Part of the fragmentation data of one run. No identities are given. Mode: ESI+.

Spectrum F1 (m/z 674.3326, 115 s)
674.337 / 100%
480.309 / 81%
195.036 / 76%
339.290 / 16%
462.298 / 8%
116.969 / 7%
534.300 / 3%
184.074 / 2%
549.011 / 2%
265.255 / 2%

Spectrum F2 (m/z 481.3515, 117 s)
340.293 / 100%
463.302 / 33%
339.289 / 15%
309.297 / 10%
420.257 / 7%
266.255 / 3%

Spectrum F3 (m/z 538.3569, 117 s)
538.358 / 100%
480.344 / 44%
480.314 / 28%
184.072 / 16%
339.292 / 13%
59.063 / 7%
478.220 / 3%
439.230 / 2%
478.182 / 2%
100.110 / 2%
327.211 / 2%
104.105 / 1%
536.654 / 1%
521.181 / 1%
439.272 / 1%
281.050 / 1%
520.320 / 1%

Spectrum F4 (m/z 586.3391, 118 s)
586.341 / 100%
392.311 / 62%
381.297 / 14%
282.282 / 11%
276.196 / 11%
526.244 / 7%
403.272 / 6%
146.980 / 6%
526.344 / 6%
262.169 / 5%
528.206 / 4%
527.289 / 4%
499.231 / 4%
527.270 / 4%
300.297 / 3%
262.180 / 3%
527.238 / 3%
195.035 / 3%
300.281 / 2%
247.242 / 2%

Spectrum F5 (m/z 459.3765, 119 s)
459.379 / 100%
59.063 / 53%
399.263 / 7%
401.350 / 6%
401.197 / 6%
339.292 / 6%
316.188 / 4%
319.195 / 4%
372.293 / 4%
282.269 / 3%
217.019 / 3%
398.259 / 2%
442.353 / 2%
265.268 / 2%
371.182 / 2%
88.076 / 2%
338.977 / 2%
195.035 / 2%
303.218 / 2%
398.978 / 2%
338.951 / 1%
283.283 / 1%

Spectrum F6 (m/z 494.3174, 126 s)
195.036 / 100%
494.318 / 19%
116.968 / 12%
282.280 / 6%
300.290 / 4%
353.304 / 2%
134.979 / 2%

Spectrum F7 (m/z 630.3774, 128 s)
630.376 / 100%
531.273 / 50%
119.086 / 18%
100.114 / 17%
397.200 / 9%
263.128 / 8%
133.066 / 4%
411.181 / 4%
307.118 / 3%
628.361 / 2%
83.087 / 2%
235.149 / 1%

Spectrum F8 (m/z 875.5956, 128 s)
438.299 / 100%
690.652 / 21%
532.270 / 10%
549.313 / 5%
284.293 / 4%
690.624 / 3%
266.295 / 3%
660.536 / 2%
464.312 / 2%

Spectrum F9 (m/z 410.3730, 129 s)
410.376 / 100%
59.063 / 60%
149.023 / 24%
393.226 / 9%
393.319 / 4%
279.163 / 3%
352.333 / 3%
115.080 / 2%
167.035 / 2%
113.133 / 2%
71.088 / 2%
261.148 / 2%
93.032 / 2%
254.228 / 2%
322.300 / 1%
239.148 / 1%

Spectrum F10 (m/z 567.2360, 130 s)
567.238 / 100%
59.063 / 21%
509.379 / 12%
292.299 / 4%
508.378 / 4%
195.037 / 2%
504.286 / 2%
507.242 / 2%
184.077 / 2%
310.311 / 1%
373.052 / 1%
185.079 / 1%
509.282 / 1%
462.318 / 1%
506.346 / 1%
505.272 / 1%
504.245 / 1%
464.306 / 1%
446.203 / 1%
373.316 / 1%
373.360 / 1%
372.043 / 1%

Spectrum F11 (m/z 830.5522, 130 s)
830.553 / 100%
282.279 / 47%
300.290 / 25%
531.272 / 6%
252.266 / 1%

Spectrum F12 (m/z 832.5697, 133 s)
832.570 / 100%
302.306 / 46%
284.295 / 12%
531.274 / 9%
553.255 / 2%
119.086 / 2%
282.281 / 1%
266.283 / 1%
829.878 / 1%
283.282 / 1%

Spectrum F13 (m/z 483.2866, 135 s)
483.287 / 100%
459.218 / 68%
441.205 / 54%
466.384 / 34%
310.309 / 21%
284.179 / 21%
464.312 / 20%
283.173 / 18%
292.298 / 17%
342.303 / 16%
401.266 / 14%
104.108 / 13%
446.295 / 11%
136.930 / 11%
192.955 / 10%
133.085 / 9%
346.961 / 9%
410.215 / 7%
394.390 / 6%
283.194 / 6%
89.061 / 5%
224.067 / 5%

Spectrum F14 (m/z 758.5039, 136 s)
502.259 / 100%
758.500 / 65%
441.206 / 49%
459.215 / 8%
464.316 / 3%
281.055 / 2%

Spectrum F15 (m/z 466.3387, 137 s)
448.311 / 100%
294.308 / 69%
312.318 / 48%
423.288 / 36%
292.300 / 35%
293.302 / 21%
310.311 / 20%
311.315 / 18%
392.283 / 16%
173.022 / 9%
155.010 / 6%
464.831 / 6%
446.303 / 5%
62.063 / 5%
98.985 / 4%
390.284 / 3%
391.279 / 3%
142.027 / 3%
307.301 / 3%

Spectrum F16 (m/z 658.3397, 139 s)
195.036 / 100%
658.341 / 96%
464.311 / 68%
116.968 / 8%
292.299 / 5%
641.411 / 4%
302.310 / 3%
134.981 / 3%
310.311 / 3%
446.314 / 3%
641.477 / 3%
623.436 / 3%
459.265 / 2%
443.236 / 2%
441.221 / 2%
596.506 / 2%

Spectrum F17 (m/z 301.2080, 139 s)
283.283 / 100%
301.212 / 94%
180.978 / 26%
284.267 / 13%
62.061 / 11%
284.292 / 8%
253.273 / 8%
265.270 / 8%
283.169 / 4%
132.935 / 4%
240.989 / 4%
266.254 / 4%
63.064 / 3%
240.241 / 3%
95.086 / 2%
71.087 / 2%
57.072 / 2%
55.060 / 2%
188.993 / 2%
82.075 / 2%

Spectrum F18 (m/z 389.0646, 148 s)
195.036 / 100%
116.968 / 31%
371.053 / 19%
389.065 / 6%
134.979 / 4%
152.989 / 3%

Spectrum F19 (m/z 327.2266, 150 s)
327.227 / 100%
152.062 / 3%
215.029 / 3%
251.046 / 2%
310.286 / 2%
62.062 / 1%
168.055 / 1%
309.302 / 1%
77.040 / 1%
229.107 / 1%
153.069 / 1%
282.322 / 1%
233.033 / 1%
214.061 / 1%
107.089 / 1%

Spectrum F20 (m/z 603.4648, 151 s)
321.210 / 100%
603.463 / 62%
339.219 / 10%

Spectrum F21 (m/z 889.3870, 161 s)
253.088 / 100%
195.036 / 27%
695.358 / 27%
889.381 / 25%
59.063 / 6%

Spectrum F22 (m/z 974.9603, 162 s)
637.304 / 100%
659.284 / 82%
974.958 / 55%
581.240 / 17%
654.328 / 16%
638.310 / 12%
639.308 / 6%
640.297 / 2%

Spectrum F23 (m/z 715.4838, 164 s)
715.483 / 100%
59.063 / 12%
697.474 / 10%
641.446 / 7%
639.314 / 6%
385.212 / 6%
369.308 / 5%
310.176 / 5%
698.473 / 5%
384.205 / 4%
369.296 / 4%
217.016 / 3%
583.260 / 2%

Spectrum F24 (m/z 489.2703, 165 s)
429.252 / 100%
295.194 / 59%
369.228 / 10%
313.202 / 7%
430.254 / 4%

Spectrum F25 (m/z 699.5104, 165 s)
699.508 / 100%
369.239 / 52%
295.195 / 38%
625.471 / 37%
607.458 / 31%
387.241 / 30%
639.313 / 21%
639.489 / 14%
313.206 / 7%
429.250 / 5%
353.269 / 5%
583.257 / 4%
369.295 / 4%
461.274 / 4%
659.301 / 3%
551.419 / 2%
638.305 / 2%
534.370 / 2%
405.245 / 2%
658.290 / 1%
682.503 / 1%
582.251 / 1%

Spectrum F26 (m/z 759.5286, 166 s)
429.252 / 100%
759.529 / 77%
699.506 / 37%
295.194 / 31%
369.232 / 11%
625.472 / 10%
607.460 / 7%
387.242 / 7%
313.205 / 4%

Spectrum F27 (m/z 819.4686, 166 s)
637.304 / 100%
654.331 / 53%
581.242 / 15%
759.525 / 12%
429.253 / 10%
699.516 / 4%
757.467 / 4%
638.305 / 3%
760.541 / 3%
427.193 / 2%
634.583 / 2%
525.190 / 2%
489.182 / 2%

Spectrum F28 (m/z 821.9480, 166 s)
659.288 / 100%
637.310 / 67%
654.330 / 19%
656.814 / 14%
660.287 / 7%
638.305 / 6%
581.243 / 5%
581.232 / 5%
581.254 / 5%
525.186 / 4%
659.242 / 3%
656.344 / 2%
640.331 / 2%

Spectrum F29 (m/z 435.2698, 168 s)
353.267 / 100%
435.272 / 28%
375.249 / 25%
104.993 / 12%
301.217 / 7%
314.986 / 4%
352.134 / 2%

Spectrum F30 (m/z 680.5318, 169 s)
332.287 / 100%
515.398 / 75%
331.285 / 69%
350.259 / 67%
314.277 / 63%
333.290 / 63%
349.313 / 52%
313.273 / 51%
315.280 / 38%
350.316 / 36%
348.310 / 34%
239.237 / 13%
240.240 / 12%
680.535 / 6%
387.242 / 5%
231.141 / 4%
295.194 / 4%
241.242 / 3%
258.251 / 3%
257.248 / 2%
350.764 / 2%
349.226 / 2%

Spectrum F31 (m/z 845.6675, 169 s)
515.396 / 100%
350.258 / 59%
680.535 / 22%
721.486 / 22%
409.220 / 4%
515.898 / 4%
515.269 / 3%
515.296 / 3%
295.194 / 3%
483.265 / 3%
573.421 / 2%
647.452 / 2%
783.548 / 2%
350.757 / 2%

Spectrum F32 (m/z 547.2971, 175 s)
217.017 / 100%
547.293 / 29%
427.010 / 17%
488.290 / 10%
353.267 / 8%
488.273 / 5%
195.034 / 4%
487.029 / 4%
429.251 / 4%
487.278 / 3%
487.043 / 3%
489.312 / 3%
324.911 / 2%
353.344 / 2%

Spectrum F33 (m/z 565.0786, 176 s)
371.053 / 100%
195.036 / 26%
505.280 / 23%
466.327 / 18%
444.224 / 14%
329.008 / 11%
565.081 / 9%
504.273 / 6%
443.225 / 5%
310.996 / 5%
116.968 / 3%
294.316 / 3%
268.949 / 3%
462.237 / 3%
353.044 / 3%
448.314 / 2%

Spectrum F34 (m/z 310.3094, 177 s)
310.310 / 100%
293.173 / 25%
195.034 / 14%
292.299 / 10%
116.973 / 5%
211.027 / 4%
99.044 / 3%
129.080 / 3%
55.070 / 2%
168.981 / 2%
280.293 / 1%
100.112 / 1%
82.078 / 1%
265.197 / 1%
55.056 / 1%
116.964 / 1%
105.070 / 1%

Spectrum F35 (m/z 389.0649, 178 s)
195.036 / 100%
116.968 / 29%
371.054 / 17%
389.065 / 5%
134.978 / 4%
152.989 / 2%

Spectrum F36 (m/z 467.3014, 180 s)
295.319 / 100%
313.329 / 49%
449.321 / 47%
294.315 / 17%
393.294 / 13%
312.326 / 9%
424.290 / 4%
155.010 / 4%

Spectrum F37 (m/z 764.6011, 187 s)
408.308 / 100%
250.177 / 29%
221.176 / 27%
764.604 / 15%
266.172 / 12%
406.294 / 11%
362.303 / 10%
391.284 / 5%
379.280 / 4%
249.172 / 3%
222.185 / 2%

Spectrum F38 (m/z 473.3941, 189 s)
473.394 / 100%
88.077 / 66%
195.037 / 27%
279.092 / 11%
237.082 / 7%
116.970 / 5%
244.191 / 5%
59.064 / 4%
413.224 / 3%
228.186 / 2%
410.224 / 2%
201.049 / 2%
471.868 / 2%

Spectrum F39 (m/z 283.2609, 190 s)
114.962 / 100%
195.038 / 60%
196.042 / 47%
171.026 / 41%
116.967 / 33%
283.260 / 32%
247.232 / 25%
102.969 / 25%
227.085 / 23%
163.022 / 23%
162.997 / 15%
96.958 / 14%
265.210 / 10%
195.176 / 8%
177.160 / 8%
153.126 / 7%
265.267 / 7%
117.971 / 6%
167.143 / 6%
134.979 / 5%
265.178 / 5%
265.255 / 5%

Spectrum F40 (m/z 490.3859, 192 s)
490.387 / 100%
447.287 / 66%
100.114 / 56%
429.268 / 26%
455.325 / 14%
448.329 / 14%
455.358 / 13%
430.243 / 13%
295.997 / 12%
195.035 / 12%
447.329 / 7%
308.255 / 5%
176.996 / 4%
83.085 / 4%
447.256 / 3%
431.217 / 3%
400.360 / 3%
149.026 / 3%
59.062 / 2%
100.992 / 2%
211.031 / 2%
465.934 / 2%

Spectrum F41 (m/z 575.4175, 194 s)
575.415 / 100%
387.302 / 17%
516.314 / 17%
59.063 / 13%
517.249 / 13%
517.368 / 12%
515.241 / 5%
232.982 / 5%
161.131 / 4%
217.017 / 4%
515.309 / 4%
499.353 / 3%
146.983 / 3%
195.028 / 3%
261.125 / 3%
195.041 / 3%
535.272 / 2%
533.246 / 2%
458.359 / 2%
369.243 / 2%
515.275 / 2%
540.094 / 2%

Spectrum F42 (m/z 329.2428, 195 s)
329.244 / 100%
311.316 / 10%
62.063 / 9%
312.300 / 7%
311.296 / 2%
268.269 / 2%
311.331 / 1%
98.985 / 1%
96.087 / 1%
57.073 / 1%
84.087 / 1%
63.065 / 1%
312.231 / 1%
195.032 / 1%
67.058 / 1%
57.035 / 1%

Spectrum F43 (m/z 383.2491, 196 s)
323.225 / 100%
383.253 / 18%
341.237 / 11%
309.214 / 3%

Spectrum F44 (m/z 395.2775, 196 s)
395.277 / 100%
201.044 / 19%
140.985 / 2%
89.063 / 2%
195.133 / 2%
219.050 / 2%
195.035 / 2%
377.273 / 2%
233.987 / 1%
59.062 / 1%
196.131 / 1%
189.174 / 1%

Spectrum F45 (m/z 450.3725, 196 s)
415.344 / 100%
341.303 / 61%
433.347 / 17%
368.277 / 10%
414.000 / 8%
267.271 / 5%
57.035 / 4%
433.371 / 4%
104.993 / 3%
75.044 / 3%
151.072 / 2%
95.088 / 2%

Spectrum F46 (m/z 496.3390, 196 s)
496.337 / 100%
184.072 / 23%
283.174 / 14%
478.338 / 13%
408.422 / 6%
104.111 / 5%
479.391 / 4%
195.040 / 4%
89.060 / 3%
133.084 / 3%
408.436 / 2%
177.111 / 2%
478.314 / 2%
111.098 / 2%
156.074 / 1%
133.094 / 1%
184.096 / 1%
133.105 / 1%
124.995 / 1%
86.098 / 1%

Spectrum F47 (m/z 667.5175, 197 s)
667.515 / 100%
323.225 / 42%
607.497 / 36%
309.209 / 18%
383.246 / 6%
341.231 / 5%
327.229 / 3%
649.522 / 2%
415.260 / 2%
607.333 / 2%
625.500 / 1%
605.583 / 1%
563.249 / 1%
665.388 / 1%
607.239 / 1%

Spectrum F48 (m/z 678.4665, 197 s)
678.468 / 100%
184.073 / 23%
334.324 / 10%
660.513 / 4%
460.167 / 4%
350.293 / 2%
351.304 / 2%
351.315 / 2%
661.333 / 1%
484.259 / 1%
345.330 / 1%
124.997 / 1%

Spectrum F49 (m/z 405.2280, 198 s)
405.229 / 100%
195.039 / 32%
314.277 / 17%
116.968 / 15%
323.223 / 12%
217.024 / 11%
228.196 / 10%
387.292 / 7%
370.312 / 6%
370.223 / 6%
211.162 / 5%
371.053 / 5%
164.149 / 4%
149.025 / 4%
95.085 / 4%
133.099 / 4%
230.208 / 4%
128.107 / 4%
210.161 / 4%
210.178 / 4%
208.189 / 4%
175.152 / 3%

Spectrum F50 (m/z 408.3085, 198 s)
250.177 / 100%
221.175 / 74%
408.308 / 56%
149.024 / 26%
266.172 / 26%
362.302 / 21%
81.019 / 15%
206.151 / 12%
391.284 / 11%
220.165 / 10%
178.122 / 8%
164.105 / 8%
150.088 / 6%
94.028 / 6%
192.137 / 5%
248.162 / 5%
294.164 / 5%
222.180 / 4%
167.033 / 4%
236.161 / 4%
179.127 / 3%
307.248 / 3%

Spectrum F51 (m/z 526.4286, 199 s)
526.427 / 100%
327.203 / 35%
341.309 / 30%
509.405 / 27%
406.227 / 18%
491.371 / 17%
337.276 / 17%
354.308 / 13%
466.232 / 11%
406.252 / 9%
217.014 / 7%
466.248 / 6%
133.085 / 5%
184.073 / 5%
509.172 / 5%
229.139 / 4%
195.046 / 4%
466.270 / 3%
89.061 / 3%
392.210 / 3%
229.153 / 3%
181.898 / 2%

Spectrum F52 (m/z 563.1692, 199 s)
563.176 / 100%
117.012 / 26%
533.165 / 18%
503.205 / 18%
217.018 / 15%
443.262 / 10%
195.034 / 7%
323.218 / 6%
218.021 / 5%
341.234 / 5%
533.123 / 5%
443.249 / 4%
383.253 / 4%
341.250 / 3%
53.044 / 1%
383.232 / 1%
75.000 / 1%
219.022 / 1%

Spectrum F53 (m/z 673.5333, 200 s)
329.242 / 100%
673.534 / 96%
479.320 / 25%
574.403 / 22%
328.322 / 13%
195.034 / 11%
329.319 / 11%
559.066 / 11%
519.999 / 10%
656.473 / 10%
615.384 / 8%
613.509 / 8%
574.325 / 7%
389.268 / 6%
367.277 / 6%
367.291 / 6%
100.111 / 5%
253.091 / 5%
560.072 / 5%
354.276 / 4%
629.231 / 3%
590.170 / 2%

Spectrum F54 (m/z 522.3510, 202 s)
195.035 / 100%
522.353 / 57%
184.072 / 13%
116.968 / 12%
504.347 / 7%
486.284 / 3%

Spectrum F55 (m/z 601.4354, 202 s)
601.432 / 100%
413.318 / 30%
525.370 / 15%
59.062 / 12%
543.383 / 10%
481.214 / 7%
541.225 / 6%
336.291 / 4%
463.288 / 4%
195.041 / 2%
407.323 / 1%
543.417 / 1%
149.075 / 1%
455.338 / 1%
416.256 / 1%

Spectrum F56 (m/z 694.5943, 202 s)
579.538 / 100%
350.300 / 33%
367.275 / 9%
349.242 / 9%
694.591 / 6%
350.253 / 4%
309.145 / 4%
123.114 / 3%

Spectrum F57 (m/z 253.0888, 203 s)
195.037 / 100%
116.969 / 84%
59.063 / 49%
253.089 / 10%
134.979 / 6%
114.952 / 3%
88.937 / 3%
152.989 / 2%

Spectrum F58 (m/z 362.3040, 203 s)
327.290 / 100%
345.298 / 56%
362.308 / 33%
253.251 / 32%
271.263 / 7%
71.087 / 4%
109.102 / 4%
327.317 / 4%
57.072 / 4%
95.088 / 3%
123.116 / 3%
85.101 / 3%
242.002 / 3%
97.101 / 2%
172.939 / 2%
165.162 / 2%
81.071 / 2%

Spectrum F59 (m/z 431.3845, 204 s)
237.084 / 100%
195.036 / 80%
431.381 / 52%
116.968 / 24%
134.979 / 8%
413.332 / 7%
375.109 / 5%
312.296 / 4%
228.188 / 4%
373.186 / 4%
371.228 / 4%
161.033 / 3%
413.311 / 3%
227.169 / 3%
209.182 / 2%

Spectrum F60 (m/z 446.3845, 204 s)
446.383 / 100%
59.064 / 46%
60.065 / 18%
411.331 / 8%
405.254 / 8%
405.314 / 8%
100.114 / 5%
131.072 / 3%
429.374 / 3%
411.302 / 3%

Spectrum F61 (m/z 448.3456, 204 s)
413.331 / 100%
431.336 / 89%
448.346 / 82%
126.022 / 24%
129.054 / 13%
196.039 / 10%
367.335 / 9%
267.269 / 7%
195.038 / 7%
69.034 / 5%
100.113 / 4%
147.068 / 4%
137.134 / 4%
83.052 / 3%
57.073 / 3%
254.089 / 3%
111.043 / 3%
123.116 / 3%
431.247 / 3%
355.060 / 2%
147.081 / 2%
144.102 / 2%

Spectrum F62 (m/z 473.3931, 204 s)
473.391 / 100%
88.077 / 87%
195.035 / 44%
279.090 / 15%
237.085 / 12%
351.239 / 12%
413.260 / 11%
353.240 / 7%
70.064 / 4%
59.061 / 4%
201.048 / 4%
353.213 / 4%
279.214 / 4%
413.279 / 3%
353.265 / 3%
88.102 / 3%
349.236 / 3%
279.190 / 2%
116.973 / 2%

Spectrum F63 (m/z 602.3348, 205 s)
602.333 / 100%
195.035 / 95%
408.299 / 74%
408.316 / 69%
217.020 / 67%
250.175 / 54%
543.271 / 52%
414.319 / 35%
221.176 / 33%
542.387 / 20%
540.230 / 20%
59.064 / 18%
266.176 / 16%
362.298 / 16%
116.963 / 16%
543.285 / 13%
540.189 / 13%
192.131 / 12%
294.164 / 10%
184.084 / 8%
81.017 / 8%
178.120 / 4%

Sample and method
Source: Mus musculus
Strain: BKS (C57BLKS/J)
Time: 36 weeks of age
Material: sciatic nerve
Method: QTOF positive mode
Treatment: high-fat diet (54% kcal lard)
Genotype: db/+ heterozygote
Data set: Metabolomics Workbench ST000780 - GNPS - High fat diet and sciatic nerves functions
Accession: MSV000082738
